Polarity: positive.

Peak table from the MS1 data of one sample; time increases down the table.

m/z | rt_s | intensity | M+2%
115.967 | 697 | 2.3e1 | -
156.987 | 697 | 1.0e1 | -
114.014 | 697 | 7.5e0 | -
176.975 | 697 | 7.1e0 | -
124.963 | 697 | 6.1e0 | -
102.034 | 697 | 5.1e0 | -
479.297 | 698 | 3.5e1 | -
488.240 | 698 | 2.1e1 | -
139.992 | 698 | 3.6e1 | -
507.279 | 699 | 3.0e1 | -
125.964 | 699 | 5.1e0 | -
182.968 | 700 | 2.1e1 | -
186.965 | 701 | 4.0e1 | -
153.983 | 701 | 1.1e1 | -
102.017 | 701 | 4.1e0 | -
366.375 | 701 | 1.7e1 | -
163.994 | 702 | 8.0e0 | -
139.984 | 702 | 3.5e1 | -
597.295 | 702 | 1.8e1 | -
125.971 | 703 | 6.6e0 | -
156.986 | 703 | 1.3e1 | -
559.209 | 704 | 4.1e0 | -
208.929 | 704 | 3.0e0 | -
112.519 | 704 | 2.0e1 | -
433.244 | 704 | 1.6e1 | -
102.130 | 704 | 9.1e0 | -
149.035 | 704 | 5.1e0 | -
489.264 | 705 | 3.6e1 | -
507.276 | 706 | 1.9e1 | -
635.191 | 706 | 1.3e1 | -
239.881 | 707 | 5.2e0 | -
486.153 | 707 | 4.1e0 | -
143.962 | 707 | 2.8e1 | -
496.345 | 707 | 2.5e1 | -
497.314 | 707 | 1.1e1 | -
112.964 | 707 | 9.1e0 | -
157.998 | 708 | 1.3e1 | -
213.886 | 708 | 6.1e0 | -
125.969 | 708 | 5.1e0 | -
153.984 | 709 | 6.5e0 | -
174.957 | 709 | 4.1e0 | -
598.295 | 710 | 7.1e0 | -
102.130 | 710 | 6.4e0 | -
110.019 | 710 | 3.3e1 | -
241.888 | 710 | 1.7e1 | -
137.970 | 710 | 1.1e1 | -
101.505 | 710 | 1.0e1 | -
338.288 | 710 | 8.0e0 | -
186.956 | 711 | 3.4e1 | -
130.006 | 711 | 9.1e0 | -
169.974 | 711 | 7.8e0 | -
586.453 | 711 | 3.0e0 | -
508.281 | 711 | 6.1e0 | -
632.173 | 711 | 4.1e0 | -
207.024 | 712 | 3.0e0 | -
112.520 | 712 | 1.5e1 | -
484.395 | 713 | 3.3e1 | -
128.955 | 714 | 2.5e1 | -
529.424 | 714 | 1.2e1 | -
149.995 | 714 | 4.1e0 | -
127.965 | 714 | 6.1e0 | -
111.715 | 714 | 4.1e0 | -
103.959 | 714 | 3.0e0 | -
331.290 | 714 | 3.0e0 | -
184.987 | 715 | 3.8e1 | -
484.386 | 715 | 3.6e1 | -
101.506 | 715 | 7.1e0 | -
130.012 | 715 | 6.1e0 | -
102.136 | 715 | 4.1e0 | -
423.335 | 716 | 2.0e1 | -
381.335 | 716 | 1.8e1 | -
380.336 | 716 | 4.1e1 | -
410.347 | 716 | 4.1e1 | -
579.294 | 716 | 3.8e1 | -
522.289 | 716 | 3.2e1 | -
223.983 | 716 | 1.1e1 | -
110.520 | 716 | 5.9e0 | -
440.360 | 717 | 3.9e1 | -
291.252 | 717 | 1.8e1 | -
102.011 | 717 | 5.8e0 | -
497.319 | 717 | 5.1e0 | -
184.985 | 717 | 3.6e1 | -
112.518 | 717 | 2.2e1 | -
402.299 | 717 | 1.3e1 | -
397.348 | 717 | 1.0e1 | -
597.304 | 718 | 1.8e1 | -
171.991 | 718 | 5.1e0 | -
491.160 | 718 | 4.1e0 | -
102.040 | 718 | 3.0e0 | -
241.887 | 719 | 2.1e1 | -
650.239 | 719 | 4.1e0 | -
402.284 | 719 | 1.6e1 | -
371.271 | 719 | 1.4e1 | -
379.307 | 720 | 3.1e1 | -
124.964 | 720 | 7.1e0 | -
305.266 | 720 | 4.7e0 | -
130.970 | 721 | 2.1e1 | -
468.390 | 721 | 1.2e1 | -
137.968 | 721 | 1.1e1 | -
313.239 | 721 | 1.7e1 | -
